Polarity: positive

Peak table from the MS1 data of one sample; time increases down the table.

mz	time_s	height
140.997	728	2.1e1
140.963	729	6.1e0
158.002	729	1.0e1
223.989	730	9.1e0
143.964	730	3.0e1
399.229	730	1.1e1
145.959	730	1.1e1
480.291	731	1.8e1
154.989	731	1.6e1
256.900	732	6.4e0
158.962	732	4.2e1
241.885	732	1.8e1
297.130	734	1.3e1
140.993	734	2.2e1
100.014	734	1.3e1
480.279	735	3.0e1
178.990	735	6.4e0
141.957	735	3.6e1
165.992	735	1.4e1
138.971	735	1.0e1
115.966	736	2.6e1
112.522	736	1.7e1
544.290	736	1.7e1
154.986	737	1.2e1
101.510	737	9.1e0
140.998	738	1.8e1
186.964	738	2.8e1
110.023	738	2.7e1
243.885	739	1.6e1
138.978	739	1.4e1
154.977	739	1.2e1
335.245	740	3.4e1
184.983	741	3.9e1
115.969	741	2.5e1
126.973	741	6.1e0
125.968	742	9.1e0
100.016	742	1.4e1
156.985	743	1.2e1
335.241	743	3.3e1
165.987	743	1.5e1
137.966	744	1.3e1
149.030	744	6.1e0
169.983	744	6.1e0
113.970	745	3.2e1
101.074	745	9.1e0
140.997	746	2.6e1
102.129	746	8.2e0
112.968	746	9.1e0
138.979	747	1.1e1
114.972	747	7.1e0
110.020	747	2.6e1
335.245	748	4.4e1
143.960	749	3.1e1
480.277	749	1.2e1
139.025	749	6.1e0
113.017	750	1.8e1
165.992	751	1.3e1
163.989	751	9.1e0
178.990	751	1.1e1
114.022	752	7.1e0
169.990	753	7.1e0
544.308	753	5.9e0
113.970	753	3.7e1
184.988	753	3.6e1
101.511	753	9.1e0
140.998	754	2.4e1
101.075	755	1.6e1
517.341	755	7.1e0
126.968	755	1.2e1
138.981	755	1.1e1
223.985	756	1.7e1
130.970	756	1.7e1
153.960	757	1.1e1
102.033	757	7.1e0
102.131	757	9.8e0
139.024	757	7.1e0
149.025	758	4.9e1
184.982	758	4.0e1
301.129	758	3.7e1
165.990	758	1.4e1
158.962	759	4.4e1
241.884	759	1.7e1
137.961	759	1.6e1
167.989	759	6.1e0
113.967	760	2.8e1
113.017	760	2.6e1
101.509	760	7.1e0
639.120	760	6.1e0
112.521	761	2.5e1
156.988	761	1.3e1
169.976	761	1.2e1
184.985	762	3.8e1
110.022	762	2.8e1
182.966	763	2.7e1
111.987	764	1.0e1
154.979	764	1.6e1
100.019	764	1.3e1
108.964	764	6.1e0
245.872	765	1.5e1
158.965	765	3.7e1
141.000	765	2.5e1
112.965	765	1.1e1
117.960	766	1.3e1
114.019	766	7.8e0
145.953	767	1.9e1
137.967	767	1.7e1
101.013	767	1.0e1
286.882	767	5.6e0
113.969	767	3.6e1
243.876	767	2.3e1
138.969	767	1.1e1
284.900	767	1.1e1
639.153	767	6.1e0
126.972	768	7.8e0
115.968	768	3.1e1
128.958	772	1.4e1
140.958	772	8.1e0
186.966	773	2.6e1
301.144	773	6.1e0
100.966	774	1.1e1
165.990	774	1.4e1
178.983	774	7.1e0
137.968	775	1.1e1
115.965	775	2.5e1
149.025	775	1.3e1
182.965	776	2.3e1
143.963	776	4.6e1
531.231	777	4.6e1
243.878	777	2.1e1
112.965	777	8.1e0
158.964	777	3.1e1
142.988	777	1.5e1
169.988	778	5.5e0
101.512	778	1.5e1
128.953	778	1.1e1
284.901	778	9.1e0
563.167	778	6.8e0
102.130	778	6.1e0
313.885	779	1.0e1
140.957	780	1.0e1
110.981	780	6.1e0
531.224	780	5.4e1
141.968	780	4.1e1
509.260	781	4.9e1
338.257	781	4.5e1
491.237	781	3.5e1
549.377	781	3.3e1
367.356	781	2.4e1
532.370	781	2.4e1
890.454	781	2.1e1
897.431	781	1.0e1
139.023	781	7.1e0
186.973	782	3.2e1
101.075	782	1.4e1
466.690	782	1.1e1
149.021	782	8.6e0
146.976	782	5.9e0
113.019	782	2.8e1
659.307	782	2.2e1
113.965	782	1.8e1
531.358	783	5.6e1
711.421	783	3.7e1
896.432	783	2.6e1
114.021	784	6.1e0
117.961	786	1.6e1
143.966	787	4.4e1
158.966	787	2.8e1
113.969	787	2.3e1
466.191	787	1.5e1
112.521	788	2.8e1
545.339	788	2.2e1
256.909	788	9.1e0
113.019	788	3.0e1
367.360	788	2.4e1
873.431	788	2.2e1
145.956	788	1.9e1
140.953	788	6.1e0
531.366	789	3.8e1
549.362	789	2.5e1
149.027	789	8.1e0
114.020	789	7.1e0
143.961	790	4.4e1
113.965	790	2.4e1
100.016	790	1.5e1
353.253	791	5.0e1
773.366	791	6.1e0
115.970	792	2.7e1
110.022	792	2.5e1
153.955	792	1.2e1
101.017	792	8.6e0
335.246	792	1.5e1
102.134	793	8.1e0
375.231	793	7.1e0
507.287	793	8.1e0
165.988	794	2.1e1
124.967	794	8.1e0
114.017	795	1.1e1
112.963	795	9.5e0
418.235	795	8.1e0
241.878	796	2.7e1
149.019	796	9.1e0
339.269	796	7.1e0
143.961	797	5.2e1
263.226	797	1.3e1
491.140	797	1.9e1
284.905	797	1.2e1
184.984	798	5.4e1
417.214	798	3.3e1
242.883	798	8.1e0
158.966	799	2.9e1
491.146	799	2.4e1
435.225	799	2.0e1
142.991	800	1.3e1
186.979	800	2.3e1
100.960	801	8.9e0
417.220	802	3.2e1
113.018	802	2.9e1
101.074	802	2.0e1
139.021	802	7.1e0
102.131	802	7.1e0
243.877	802	3.4e1
141.985	803	4.3e1
115.969	803	3.4e1
130.972	804	8.1e0
140.996	804	3.7e1
145.963	804	2.2e1
186.973	805	3.4e1
241.879	806	2.0e1
153.967	806	1.0e1
113.964	806	1.7e1
101.014	806	1.0e1
337.258	807	5.7e1
184.986	807	5.0e1
223.986	807	2.3e1
114.021	807	1.0e1
243.880	808	3.2e1
117.966	808	1.3e1
156.988	808	1.1e1
182.960	809	2.5e1
256.911	809	1.5e1
457.208	809	1.4e1
101.513	809	7.1e0
366.355	810	3.3e1
484.253	810	1.6e1
341.350	810	1.2e1
893.415	810	6.1e0
143.962	811	4.5e1
184.983	812	5.3e1
142.992	812	1.5e1
263.236	812	9.1e0
290.596	813	3.0e1
270.586	813	1.7e1
113.968	813	1.7e1
367.348	813	8.1e0
639.078	813	2.0e1
540.158	814	4.0e1
269.087	814	1.2e1
435.195	814	7.1e0
158.967	815	2.2e1
137.966	815	1.0e1
117.965	815	1.5e1
337.258	816	3.8e1
165.991	816	1.4e1
101.511	816	1.2e1
111.920	816	6.1e0
182.965	816	3.3e1
186.977	816	2.3e1
291.597	816	2.1e1
138.982	816	9.2e0
433.209	816	6.1e0
245.873	817	1.0e1
609.122	817	9.1e0
284.903	818	1.0e1
270.589	818	2.3e1
527.197	818	2.0e1
1019.346	818	1.3e1
102.131	818	6.1e0
110.021	819	2.2e1
1021.363	819	4.1e1
112.519	819	2.8e1
300.960	819	2.2e1
417.211	819	1.4e1
686.070	819	1.1e1
540.665	819	1.0e1
639.066	820	3.6e1
271.088	820	3.5e1
313.244	820	3.3e1
223.983	820	1.8e1
839.447	820	1.6e1
114.016	820	1.2e1
149.025	820	7.1e0
290.594	820	5.0e1
512.184	820	2.1e1
987.424	821	4.8e1
291.100	821	2.0e1
948.479	821	7.1e0
304.957	821	4.3e1
537.154	821	3.4e1
536.140	821	3.0e1
101.509	821	1.0e1
966.449	822	5.8e1
467.243	822	1.8e1
158.964	822	1.5e1
100.018	822	1.4e1
532.312	822	1.0e1
101.076	822	1.5e1
313.896	822	1.1e1
337.264	823	2.8e1
300.969	823	2.1e1
947.444	823	1.8e1
290.598	823	4.6e1
578.138	823	2.9e1
527.195	823	1.8e1
271.588	823	1.5e1
1021.356	824	2.1e1
186.982	824	2.1e1
580.173	824	1.8e1
292.096	824	1.1e1
144.993	824	1.1e1
687.065	825	1.1e1
113.972	825	1.0e1
114.017	825	7.1e0
241.878	826	1.4e1
100.960	826	8.1e0
102.099	826	7.1e0
506.224	826	5.6e1
178.992	826	9.7e0
634.533	827	6.1e0
113.019	828	3.4e1
115.969	828	3.2e1
336.314	828	1.4e1
841.455	828	6.1e0
524.337	829	3.3e1
448.220	829	2.1e1
113.966	829	2.6e1
286.903	829	1.2e1
564.504	829	9.1e0
590.523	829	8.1e0
110.021	830	1.9e1
856.418	830	6.1e0
142.995	830	2.0e1
141.988	831	3.5e1
144.977	831	9.6e0
140.475	831	8.1e0
158.967	832	2.0e1
100.014	832	1.5e1
100.964	832	9.5e0
182.961	832	2.8e1
145.957	833	2.2e1
284.897	833	1.6e1
113.017	834	3.9e1
245.878	834	2.4e1
125.976	834	1.3e1
291.878	834	8.1e0
115.970	835	2.5e1
313.895	835	1.3e1
417.227	835	9.1e0
146.981	835	6.8e0
154.962	835	6.1e0
338.323	836	6.8e0
145.960	836	2.6e1
576.504	836	8.1e0
337.253	837	1.8e1
117.958	837	9.1e0
141.982	837	4.6e1
258.897	837	1.0e1
185.986	837	1.0e1
188.976	837	9.1e0
149.029	837	8.1e0
592.539	837	8.1e0
101.011	837	6.1e0
241.878	838	2.0e1
115.967	838	3.6e1
178.996	839	6.1e0
142.991	839	2.1e1
144.988	840	1.0e1
149.020	840	8.3e0
599.368	840	7.8e0
505.227	841	9.1e0
648.577	841	7.1e0
628.507	841	7.1e0
142.986	841	2.1e1
114.020	841	1.4e1
291.874	841	1.2e1
576.495	842	9.1e0
101.972	842	9.3e0
101.511	843	1.4e1
570.426	843	8.8e0
140.464	843	6.1e0
101.075	844	1.9e1
897.326	844	1.0e1
566.526	844	1.0e1
564.500	844	8.1e0
258.885	844	6.1e0
639.110	844	1.0e1
476.392	844	6.1e0
165.989	845	2.0e1
897.351	845	1.3e1
160.980	845	6.1e0
715.115	845	7.1e0
